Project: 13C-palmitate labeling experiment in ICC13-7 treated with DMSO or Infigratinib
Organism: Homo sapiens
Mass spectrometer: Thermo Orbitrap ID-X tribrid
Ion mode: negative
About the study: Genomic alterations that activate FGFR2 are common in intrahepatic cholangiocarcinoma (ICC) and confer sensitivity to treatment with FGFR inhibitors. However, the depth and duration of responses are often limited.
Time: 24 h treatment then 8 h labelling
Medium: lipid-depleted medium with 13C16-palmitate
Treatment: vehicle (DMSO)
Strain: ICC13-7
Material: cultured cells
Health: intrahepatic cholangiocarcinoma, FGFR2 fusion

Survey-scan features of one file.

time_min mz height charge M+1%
1.35 135.895 1.8e5 - -
1.38 76.970 1.2e6 - -
1.39 175.043 3.3e5 1 7
1.42 146.966 3.6e5 - -
1.43 117.929 4.6e5 - -
1.43 135.945 1.8e5 - -
1.43 144.975 1.2e5 1 4
1.43 122.967 1.0e5 - -
1.43 137.941 9.6e4 - -
1.46 76.970 1.5e6 - -
1.46 175.043 9.4e5 1 3
1.46 135.895 3.1e5 1 4
1.46 141.924 2.3e5 - -
1.46 132.900 1.5e5 - -
1.46 194.906 1.4e5 - -
1.46 96.970 1.3e5 - -
1.46 103.040 1.2e5 1 6
1.46 123.989 1.1e5 - -
1.47 116.928 1.7e6 1 0
1.47 134.895 1.5e6 1 11
1.47 114.934 2.2e5 - -
1.49 207.069 5.0e5 - -
1.49 117.929 4.2e5 1 12
1.49 135.895 4.2e5 1 3
1.49 255.233 2.5e5 - -
1.49 144.976 1.0e5 1 4
1.51 134.895 7.1e5 - -
1.54 134.895 1.3e6 - -
1.54 341.196 4.6e5 - -
1.54 114.934 1.3e5 - -
1.55 175.043 4.5e5 - -
1.58 325.178 1.5e6 - -
1.58 325.174 4.6e5 - -
1.58 136.892 4.1e5 - -
1.58 173.607 2.0e5 - -
1.58 160.935 1.3e5 - -
1.59 116.928 6.0e5 - -
1.62 77.793 1.7e6 - -
1.62 116.929 1.4e6 - -
1.62 77.792 1.4e6 - -
1.62 637.360 1.3e6 1 31
1.62 609.329 1.3e6 1 62
1.62 373.169 1.2e6 - -
1.62 298.161 8.4e5 - -
1.62 337.184 7.5e5 - -
1.62 81.297 6.4e5 - -
1.62 81.296 5.4e5 - -
1.62 387.184 5.2e5 - -
1.62 78.043 3.7e5 - -
1.62 132.900 2.0e5 - -
1.64 134.895 1.3e6 - -
1.67 321.153 1.4e6 - -
1.67 116.929 1.2e6 - -
1.67 74.289 1.2e6 - -
1.67 339.163 1.2e6 - -
1.67 269.122 1.1e6 - -
1.67 74.288 9.3e5 - -
1.67 311.183 7.8e5 - -
1.67 353.143 5.8e5 - -
1.67 249.150 5.1e5 - -
1.67 136.892 4.7e5 - -
1.67 202.084 2.8e5 - -
1.67 595.313 2.6e5 - -
1.67 168.989 2.4e5 - -
1.71 293.122 1.7e6 - -
1.71 311.132 1.6e6 - -
1.71 195.139 1.3e6 1 9
1.71 303.106 1.2e6 - -
1.71 355.158 1.1e6 - -
1.71 305.122 1.1e6 - -
1.71 291.106 9.7e5 - -
1.71 371.153 8.7e5 - -
1.71 301.090 7.4e5 - -
1.71 183.012 6.7e5 - -
1.71 343.122 5.6e5 - -
1.71 136.893 1.6e5 - -
1.71 196.027 1.6e5 - -
1.71 135.945 1.3e5 - -
1.73 162.982 1.7e6 - -
1.75 284.268 1.2e6 - -
1.75 263.075 1.2e6 - -
1.75 357.138 1.1e6 - -
1.75 269.139 1.0e6 - -
1.75 253.090 7.7e5 - -
1.75 279.106 7.4e5 - -
1.75 339.127 7.3e5 - -
1.75 283.101 6.7e5 - -
1.75 269.085 6.2e5 - -
1.75 335.186 5.3e5 - -
1.75 447.134 4.7e5 - -
1.75 273.134 4.0e5 - -
1.75 311.096 3.7e5 - -
1.75 283.155 3.6e5 - -
1.75 187.134 2.8e5 - -
1.75 313.238 2.3e5 - -
1.75 303.197 2.0e5 - -
1.75 116.930 1.9e5 - -
1.75 141.924 1.9e5 - -
1.75 154.064 1.6e5 - -
1.75 151.077 1.3e5 - -
1.75 148.952 1.3e5 - -
1.77 134.895 3.6e5 - -
1.79 118.993 1.7e6 - -
1.79 309.171 1.6e6 1 18
1.79 333.207 1.2e6 1 29
1.79 241.217 1.1e6 - -
1.79 327.127 1.1e6 - -
1.79 236.105 1.1e6 - -
1.79 293.180 9.9e5 - -
1.79 317.212 8.6e5 - -
1.79 343.158 8.3e5 - -
1.79 285.207 7.7e5 - -
1.79 195.139 6.7e5 1 19
1.79 349.202 6.6e5 - -
1.79 279.160 5.8e5 - -
1.79 357.174 5.7e5 - -
1.79 309.207 5.5e5 - -
1.79 167.038 5.4e5 - -
1.79 265.145 5.3e5 - -
1.79 82.954 4.4e5 - -
1.79 365.197 4.0e5 - -
1.79 325.202 3.7e5 - -
1.79 257.139 3.4e5 - -
1.79 141.924 3.4e5 - -
1.79 283.065 3.3e5 - -
1.79 186.158 3.3e5 1 21
1.79 143.108 1.4e5 - -
1.79 103.040 1.3e5 - -
1.79 197.049 1.1e5 - -
1.79 185.118 1.0e5 - -
1.79 181.123 9.8e4 - -
1.81 134.895 1.4e6 - -
1.81 167.038 5.1e5 - -
1.81 117.929 4.3e5 - -
1.81 136.892 3.4e5 - -
1.83 255.160 1.1e6 - -
1.83 297.171 1.1e6 - -
1.83 279.197 9.7e5 1 21
1.83 267.160 7.8e5 - -
1.83 271.228 7.0e5 - -
1.83 321.243 6.8e5 - -
1.83 241.181 6.7e5 - -
1.83 241.108 6.2e5 - -
1.83 337.238 6.1e5 - -
1.83 295.192 5.8e5 - -
1.83 221.155 5.3e5 - -
1.83 337.202 5.2e5 - -
1.83 293.212 5.0e5 - -
1.83 281.140 4.7e5 - -
1.83 157.123 4.6e5 - -
1.83 367.213 4.0e5 - -
1.83 321.171 3.9e5 - -
1.83 319.191 3.8e5 - -
1.83 209.118 3.7e5 - -
1.83 339.218 3.6e5 - -
1.83 207.069 3.5e5 - -
1.83 355.122 3.1e5 - -
1.83 243.160 2.9e5 - -
1.83 255.197 2.9e5 - -
1.83 271.155 2.9e5 - -
1.83 311.186 2.5e5 - -
1.83 231.124 2.3e5 - -
1.83 285.244 2.2e5 - -
1.83 329.143 2.1e5 - -
1.83 135.945 1.9e5 - -
1.83 203.129 1.8e5 - -
1.83 114.934 1.7e5 - -
1.83 101.061 1.3e5 - -
1.84 162.982 1.4e6 1 8
1.84 187.134 1.0e6 - -
1.84 167.038 4.8e5 - -
1.84 182.010 2.5e5 - -
1.84 157.087 1.3e5 - -
1.87 291.197 1.6e6 1 27
1.87 305.212 1.1e6 - -
1.87 187.007 1.0e6 1 11
1.87 351.218 9.5e5 1 22
1.87 76.970 9.3e5 - -
1.87 253.145 9.0e5 - -
1.87 307.191 9.0e5 - -
1.87 247.043 6.3e5 - -
1.87 285.171 5.7e5 - -
1.87 157.125 5.3e5 - -
1.87 291.160 5.0e5 - -
1.87 353.233 4.9e5 - -
1.87 281.176 4.8e5 - -
1.87 227.165 4.7e5 - -
1.87 215.093 4.3e5 - -
1.87 269.049 4.3e5 - -
1.87 265.181 3.2e5 - -
1.87 155.027 2.4e5 - -
1.87 121.030 2.1e5 - -
1.87 135.895 1.8e5 1 3
1.87 273.171 1.5e5 - -
1.87 197.168 1.1e5 - -
1.90 235.043 1.1e6 - -
1.90 187.007 8.1e5 1 14
1.90 257.212 4.3e5 - -
1.90 159.103 4.3e5 - -
1.90 191.108 1.7e5 - -
1.90 158.126 1.7e5 - -
1.92 116.929 1.7e6 - -
1.92 169.123 6.1e5 1 20
1.92 189.113 1.9e5 - -
1.94 239.165 6.6e5 - -
1.94 197.155 6.5e5 - -
1.94 202.081 4.7e5 - -
1.94 195.030 2.0e5 - -
1.94 100.986 1.0e5 - -
1.97 96.961 5.1e5 - -
1.97 183.139 4.4e5 - -
1.97 329.270 2.8e5 - -
1.97 141.924 2.4e5 - -
1.97 198.088 2.3e5 - -
1.97 121.030 2.1e5 - -
1.97 165.023 1.1e5 - -
1.99 112.985 1.8e5 - -
2.01 98.956 6.8e5 - -
2.01 315.254 5.8e5 - -
2.01 307.053 5.6e5 - -
2.01 252.948 4.1e5 - -
2.01 329.035 1.6e5 - -
2.01 184.142 1.5e5 - -
2.01 253.111 1.5e5 - -
2.01 160.106 1.2e5 - -
2.02 116.929 8.9e5 - -
2.02 154.022 7.6e5 - -
2.02 177.092 6.4e5 1 21
2.05 177.092 1.1e6 1 12
2.05 227.129 1.0e6 1 21
2.05 181.123 8.4e5 - -
2.05 195.139 5.6e5 - -
2.05 165.019 3.7e5 - -
2.05 243.197 3.2e5 - -
2.05 339.218 2.0e5 - -
2.05 156.030 1.2e5 - -
2.05 168.097 1.0e5 - -
2.06 183.139 1.1e6 - -
2.06 116.929 8.5e5 - -
2.08 172.991 1.3e6 - -
2.08 68.996 1.1e6 - -
2.08 201.113 9.7e5 - -
2.08 277.181 8.1e5 1 19
2.08 167.108 7.5e5 1 13
2.08 115.076 7.4e5 - -
2.08 235.170 6.5e5 - -
2.08 199.134 6.1e5 - -
2.08 192.049 4.2e5 - -
2.08 159.066 4.1e5 - -
2.08 229.181 2.9e5 - -
2.08 275.165 2.3e5 - -
2.08 229.108 2.3e5 - -
2.08 196.025 2.2e5 - -
2.08 281.139 1.9e5 - -
2.08 308.195 1.3e5 - -
2.08 181.018 1.1e5 - -
2.08 245.176 9.7e4 - -
2.09 187.098 1.4e6 - -
2.09 169.123 1.1e6 1 10
2.09 188.039 4.5e5 - -
2.12 163.076 1.4e6 1 13
2.12 183.139 9.7e5 - -
2.12 263.165 7.7e5 1 18
2.12 203.129 7.3e5 - -
2.12 255.033 7.3e5 - -
2.12 248.080 6.4e5 - -
2.12 182.046 3.2e5 - -
2.12 197.082 2.9e5 - -
2.12 213.077 2.8e5 - -
2.12 127.113 2.8e5 - -
2.12 99.082 2.3e5 - -
2.12 231.160 2.2e5 - -
2.12 309.207 2.0e5 - -
2.12 270.117 1.8e5 - -
2.12 184.083 1.8e5 - -
2.12 498.289 1.7e5 - -
2.12 251.165 1.4e5 - -
2.12 153.027 1.3e5 - -
2.12 191.108 1.2e5 - -
2.13 197.118 1.5e6 1 13
2.13 156.067 3.6e5 - -
2.15 162.894 1.7e6 - -
2.15 160.897 1.6e6 - -
2.15 223.098 6.8e5 - -
2.15 120.901 5.9e5 - -
2.15 217.108 5.6e5 - -
2.15 207.012 4.4e5 - -
2.15 155.071 3.7e5 - -
2.15 164.891 3.7e5 - -
2.15 224.894 3.3e5 - -
2.15 215.002 2.5e5 - -
2.15 243.160 2.3e5 - -
2.15 159.105 2.0e5 - -
2.15 199.061 1.9e5 - -
2.15 237.150 1.8e5 - -
2.15 283.155 1.5e5 - -
2.15 183.066 1.1e5 - -
2.15 369.228 1.0e5 - -
2.17 171.141 2.6e5 - -
2.19 175.043 9.3e5 - -
2.19 155.108 8.1e5 1 10
2.19 137.024 7.8e5 - -
2.19 117.929 4.8e5 - -
2.19 161.090 4.5e5 - -
2.19 127.076 4.2e5 - -
2.19 99.926 2.5e5 - -
2.19 155.071 2.4e5 - -
2.19 101.061 2.1e5 - -
2.19 167.071 2.1e5 - -
2.19 135.945 2.0e5 - -
2.19 114.934 1.9e5 - -
2.19 167.130 1.7e5 - -
2.19 249.150 1.6e5 - -
2.19 269.176 1.6e5 - -
2.19 245.139 1.5e5 - -
2.19 118.927 1.5e5 - -
2.19 285.171 1.4e5 - -
2.19 243.070 1.4e5 - -
2.19 365.197 1.2e5 - -
2.19 339.181 1.2e5 - -
2.19 295.137 1.1e5 - -
2.20 159.066 1.6e6 1 10
2.20 134.895 1.2e6 - -
2.20 121.030 1.1e6 1 11
2.20 183.103 1.0e6 - -
2.20 171.105 8.0e5 - -
2.20 193.051 7.4e5 1 11
2.20 202.080 7.3e5 - -
2.20 169.087 4.9e5 - -
2.20 155.035 2.4e5 - -
2.20 177.076 2.1e5 - -
2.20 179.108 1.7e5 - -
2.20 188.986 1.2e5 - -
2.20 202.074 1.1e5 - -
2.22 182.127 1.1e6 1 11
2.22 201.077 7.2e5 1 16
2.22 175.098 7.1e5 - -
2.22 143.109 7.0e5 - -
2.22 137.026 5.4e5 - -
2.22 167.108 5.2e5 - -
2.22 136.892 5.1e5 - -
2.22 201.150 4.7e5 - -
2.22 161.090 3.0e5 2 32
2.22 212.051 2.2e5 - -
2.22 101.061 2.2e5 - -
2.22 257.139 2.2e5 - -
2.22 153.092 2.0e5 - -
2.22 180.034 1.7e5 - -
2.22 271.155 1.7e5 - -
2.22 256.192 1.7e5 - -
2.22 263.129 1.6e5 - -
2.22 322.211 1.5e5 - -
2.22 353.197 1.5e5 - -
2.22 207.066 1.4e5 - -
2.22 213.078 1.2e5 - -
2.22 251.129 1.2e5 - -
2.22 125.097 1.1e5 - -
2.24 134.895 1.5e6 - -
2.24 159.066 1.4e6 1 11
2.24 127.076 9.8e5 - -
2.24 185.082 6.4e5 1 13
2.24 202.081 4.6e5 - -
2.24 141.924 2.9e5 - -
2.24 135.895 2.0e5 - -
2.24 171.101 1.1e5 - -
2.26 93.035 8.6e5 - -
2.26 187.098 6.9e5 - -
2.26 138.028 6.7e5 - -
2.26 147.085 6.1e5 1 12
2.26 311.186 1.1e5 - -
2.27 145.087 1.7e6 - -
2.27 134.895 1.0e6 - -
2.27 127.077 4.7e5 - -
2.27 177.076 2.5e5 2 37
2.27 100.986 1.1e5 - -
2.30 193.123 1.3e5 - -
2.31 171.012 1.5e6 1 17
2.31 147.085 1.4e6 1 6
2.31 183.103 1.3e6 1 12
2.31 140.006 9.4e5 - -
2.33 333.091 1.6e6 1 20
2.33 195.103 7.5e5 - -
2.33 98.956 6.4e5 - -
2.33 129.057 5.4e5 - -
2.33 144.111 3.2e5 - -
2.33 238.932 2.6e5 - -
2.33 149.061 2.6e5 - -
2.33 97.959 1.1e5 - -
2.34 181.124 1.0e6 - -
2.34 159.066 4.5e5 - -
2.34 170.090 4.1e5 1 10
2.34 129.094 2.6e5 - -
2.37 183.103 1.7e6 1 9
2.37 161.082 1.7e5 - -
2.38 147.085 9.3e5 - -
2.38 184.991 6.4e5 - -
2.38 170.091 2.2e5 1 18
2.38 140.007 2.0e5 - -
2.40 179.035 1.5e6 - -
2.40 165.056 4.7e5 1 9
